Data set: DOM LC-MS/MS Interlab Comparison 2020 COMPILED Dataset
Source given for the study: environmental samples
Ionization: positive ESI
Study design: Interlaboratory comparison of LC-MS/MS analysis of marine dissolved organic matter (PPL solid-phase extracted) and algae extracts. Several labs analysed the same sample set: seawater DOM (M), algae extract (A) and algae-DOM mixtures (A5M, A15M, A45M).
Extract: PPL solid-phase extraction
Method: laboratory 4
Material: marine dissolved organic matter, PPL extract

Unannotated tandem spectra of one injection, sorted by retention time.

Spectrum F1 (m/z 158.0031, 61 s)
m/z:54.9247; rel_int:15
m/z:73.0707; rel_int:15
m/z:79.9828; rel_int:18
m/z:97.0073; rel_int:38
m/z:106.9921; rel_int:399
m/z:125.0028; rel_int:999
m/z:137.9003; rel_int:18
m/z:152.9971; rel_int:52
m/z:158.0028; rel_int:70

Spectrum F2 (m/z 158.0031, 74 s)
m/z:64.0172; rel_int:16
m/z:64.0212; rel_int:16
m/z:97.0079; rel_int:24
m/z:106.9920; rel_int:373
m/z:109.8509; rel_int:17
m/z:125.0028; rel_int:999
m/z:134.9868; rel_int:36
m/z:152.9978; rel_int:57
m/z:158.0029; rel_int:51

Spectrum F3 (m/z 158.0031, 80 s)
m/z:59.0024; rel_int:24
m/z:60.0587; rel_int:22
m/z:63.0148; rel_int:23
m/z:69.9694; rel_int:22
m/z:90.9084; rel_int:21
m/z:106.9920; rel_int:352
m/z:112.0642; rel_int:29
m/z:125.0027; rel_int:999
m/z:136.1167; rel_int:21
m/z:142.8765; rel_int:24
m/z:151.8653; rel_int:25
m/z:152.9984; rel_int:45
m/z:158.0038; rel_int:62

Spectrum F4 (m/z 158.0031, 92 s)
m/z:64.9852; rel_int:16
m/z:102.1008; rel_int:18
m/z:106.9920; rel_int:404
m/z:125.0028; rel_int:999
m/z:152.9973; rel_int:44
m/z:158.0034; rel_int:52

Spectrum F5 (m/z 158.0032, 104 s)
m/z:106.9920; rel_int:339
m/z:112.0499; rel_int:35
m/z:125.0027; rel_int:999
m/z:132.8320; rel_int:32
m/z:158.0027; rel_int:59

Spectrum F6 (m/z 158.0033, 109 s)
m/z:56.9845; rel_int:18
m/z:78.9970; rel_int:19
m/z:83.0677; rel_int:23
m/z:97.0076; rel_int:17
m/z:106.9922; rel_int:329
m/z:116.9665; rel_int:21
m/z:125.0028; rel_int:999
m/z:152.9983; rel_int:92
m/z:158.0033; rel_int:53

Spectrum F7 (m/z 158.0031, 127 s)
m/z:63.9677; rel_int:27
m/z:82.0369; rel_int:33
m/z:83.9907; rel_int:33
m/z:97.0081; rel_int:30
m/z:103.9935; rel_int:26
m/z:106.9919; rel_int:293
m/z:125.0027; rel_int:999
m/z:143.1832; rel_int:26

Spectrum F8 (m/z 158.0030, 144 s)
m/z:87.1062; rel_int:24
m/z:101.9160; rel_int:25
m/z:106.9920; rel_int:378
m/z:122.0647; rel_int:25
m/z:125.0027; rel_int:999
m/z:145.8723; rel_int:24
m/z:146.0643; rel_int:28
m/z:152.9983; rel_int:40
m/z:158.0025; rel_int:43

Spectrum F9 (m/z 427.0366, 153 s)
m/z:54.0557; rel_int:21
m/z:73.8968; rel_int:24
m/z:78.0433; rel_int:18
m/z:90.0055; rel_int:19
m/z:96.9863; rel_int:24
m/z:155.8332; rel_int:23
m/z:155.9672; rel_int:19
m/z:156.1838; rel_int:20
m/z:185.2083; rel_int:21
m/z:212.0569; rel_int:33
m/z:213.0875; rel_int:34
m/z:216.0879; rel_int:25
m/z:221.8391; rel_int:22
m/z:223.1086; rel_int:25
m/z:237.0889; rel_int:25
m/z:239.1050; rel_int:38
m/z:240.1139; rel_int:22
m/z:244.0827; rel_int:63
m/z:257.0795; rel_int:49
m/z:269.1143; rel_int:778
m/z:271.1296; rel_int:383
m/z:278.9238; rel_int:22
m/z:285.1108; rel_int:62
m/z:299.1253; rel_int:122
m/z:300.1316; rel_int:23
m/z:412.0170; rel_int:36
m/z:427.0376; rel_int:999

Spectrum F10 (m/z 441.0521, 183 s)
m/z:73.0328; rel_int:28
m/z:99.9428; rel_int:30
m/z:121.0219; rel_int:42
m/z:158.1202; rel_int:36
m/z:181.8386; rel_int:36
m/z:186.0959; rel_int:36
m/z:200.0924; rel_int:49
m/z:227.1021; rel_int:52
m/z:258.0973; rel_int:52
m/z:271.0936; rel_int:102
m/z:273.0085; rel_int:33
m/z:283.1297; rel_int:773
m/z:285.1447; rel_int:354
m/z:297.1441; rel_int:36
m/z:298.7276; rel_int:35
m/z:299.1246; rel_int:99
m/z:313.1395; rel_int:158
m/z:354.9320; rel_int:37
m/z:370.6704; rel_int:36
m/z:389.0696; rel_int:35
m/z:441.0528; rel_int:999

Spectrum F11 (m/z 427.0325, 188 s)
m/z:64.0124; rel_int:46
m/z:67.0831; rel_int:56
m/z:79.0732; rel_int:46
m/z:96.0368; rel_int:47
m/z:125.1022; rel_int:47
m/z:182.0477; rel_int:57
m/z:213.0876; rel_int:60
m/z:244.0818; rel_int:85
m/z:264.0131; rel_int:55
m/z:265.7531; rel_int:53
m/z:269.1139; rel_int:682
m/z:271.1298; rel_int:326
m/z:276.0991; rel_int:72
m/z:299.1247; rel_int:147
m/z:326.3643; rel_int:55
m/z:331.1846; rel_int:53
m/z:427.0374; rel_int:999

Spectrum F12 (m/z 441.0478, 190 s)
m/z:53.9817; rel_int:39
m/z:63.0601; rel_int:35
m/z:64.9921; rel_int:39
m/z:155.1494; rel_int:43
m/z:224.1466; rel_int:42
m/z:226.0720; rel_int:67
m/z:267.1367; rel_int:45
m/z:283.1293; rel_int:858
m/z:285.1450; rel_int:431
m/z:291.7437; rel_int:48
m/z:293.0695; rel_int:44
m/z:299.1272; rel_int:87
m/z:307.2916; rel_int:51
m/z:313.1418; rel_int:219
m/z:350.4281; rel_int:42
m/z:430.1816; rel_int:46
m/z:441.0522; rel_int:999

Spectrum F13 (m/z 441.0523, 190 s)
m/z:84.0687; rel_int:62
m/z:89.0860; rel_int:98
m/z:90.0867; rel_int:54
m/z:100.0605; rel_int:60
m/z:179.0376; rel_int:77
m/z:187.8363; rel_int:66
m/z:218.9462; rel_int:66
m/z:224.9962; rel_int:62
m/z:227.1028; rel_int:80
m/z:234.9776; rel_int:77
m/z:253.1209; rel_int:105
m/z:258.0991; rel_int:118
m/z:283.1291; rel_int:934
m/z:285.1456; rel_int:491
m/z:297.1474; rel_int:69
m/z:297.7744; rel_int:71
m/z:299.1239; rel_int:122
m/z:313.1411; rel_int:150
m/z:344.0525; rel_int:70
m/z:372.9206; rel_int:68
m/z:441.0520; rel_int:999

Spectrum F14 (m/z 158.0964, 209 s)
m/z:64.0217; rel_int:24
m/z:96.9644; rel_int:24
m/z:97.9789; rel_int:26
m/z:106.9919; rel_int:146
m/z:125.0027; rel_int:383
m/z:126.8728; rel_int:26
m/z:132.0915; rel_int:26
m/z:138.0298; rel_int:28
m/z:158.0968; rel_int:999

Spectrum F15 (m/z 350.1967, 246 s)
m/z:53.9014; rel_int:46
m/z:110.0485; rel_int:45
m/z:131.0246; rel_int:45
m/z:181.9192; rel_int:46
m/z:182.9077; rel_int:59
m/z:203.2050; rel_int:56
m/z:220.0872; rel_int:74
m/z:238.0988; rel_int:53
m/z:238.8112; rel_int:51
m/z:267.8102; rel_int:50
m/z:336.3153; rel_int:55
m/z:350.1998; rel_int:999

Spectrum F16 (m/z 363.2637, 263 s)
m/z:108.0828; rel_int:31
m/z:117.9832; rel_int:31
m/z:140.8629; rel_int:35
m/z:217.9444; rel_int:52
m/z:223.8855; rel_int:29
m/z:240.8951; rel_int:37
m/z:246.9438; rel_int:32
m/z:266.7106; rel_int:33
m/z:292.8055; rel_int:35
m/z:299.0944; rel_int:36
m/z:305.2291; rel_int:33
m/z:305.6652; rel_int:45
m/z:314.7155; rel_int:31
m/z:346.3145; rel_int:32
m/z:358.2488; rel_int:36
m/z:363.2650; rel_int:999

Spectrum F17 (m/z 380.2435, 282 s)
m/z:50.9544; rel_int:43
m/z:67.9057; rel_int:51
m/z:86.0016; rel_int:43
m/z:98.8975; rel_int:50
m/z:105.9337; rel_int:43
m/z:125.1368; rel_int:46
m/z:188.9359; rel_int:47
m/z:195.2426; rel_int:57
m/z:210.8376; rel_int:50
m/z:216.1616; rel_int:46
m/z:274.9511; rel_int:61
m/z:312.8906; rel_int:55
m/z:374.0251; rel_int:69
m/z:380.2451; rel_int:999

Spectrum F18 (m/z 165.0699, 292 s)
m/z:80.0151; rel_int:65
m/z:105.0697; rel_int:71
m/z:113.1479; rel_int:62
m/z:141.9796; rel_int:130
m/z:165.0702; rel_int:999

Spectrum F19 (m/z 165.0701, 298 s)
m/z:54.0073; rel_int:61
m/z:126.1448; rel_int:64
m/z:141.9787; rel_int:105
m/z:165.0703; rel_int:999

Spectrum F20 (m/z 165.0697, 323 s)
m/z:94.0341; rel_int:54
m/z:119.0855; rel_int:59
m/z:127.8545; rel_int:63
m/z:141.9795; rel_int:135
m/z:161.8987; rel_int:58
m/z:165.0702; rel_int:999

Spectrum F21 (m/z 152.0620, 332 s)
m/z:50.9895; rel_int:54
m/z:54.9020; rel_int:52
m/z:57.0617; rel_int:59
m/z:69.0832; rel_int:45
m/z:87.0462; rel_int:64
m/z:88.0984; rel_int:51
m/z:92.9071; rel_int:65
m/z:100.8916; rel_int:64
m/z:107.9591; rel_int:92
m/z:152.0621; rel_int:999

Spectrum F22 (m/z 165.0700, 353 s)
m/z:54.0528; rel_int:62
m/z:83.9355; rel_int:54
m/z:109.9401; rel_int:73
m/z:121.0656; rel_int:129
m/z:131.9260; rel_int:61
m/z:137.0968; rel_int:66
m/z:141.9797; rel_int:124
m/z:165.0704; rel_int:999

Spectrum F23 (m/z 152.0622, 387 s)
m/z:69.9226; rel_int:56
m/z:71.9184; rel_int:54
m/z:75.9353; rel_int:56
m/z:107.9601; rel_int:130
m/z:122.8524; rel_int:56
m/z:152.0627; rel_int:999

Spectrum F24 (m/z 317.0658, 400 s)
m/z:302.0428; rel_int:334
m/z:317.0662; rel_int:999

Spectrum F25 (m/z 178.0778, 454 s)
m/z:52.9395; rel_int:113
m/z:65.9583; rel_int:134
m/z:80.9149; rel_int:149
m/z:83.0851; rel_int:208
m/z:95.9395; rel_int:121
m/z:97.1016; rel_int:435
m/z:108.8619; rel_int:149
m/z:109.0626; rel_int:140
m/z:140.9789; rel_int:146
m/z:142.1239; rel_int:200
m/z:178.0776; rel_int:999
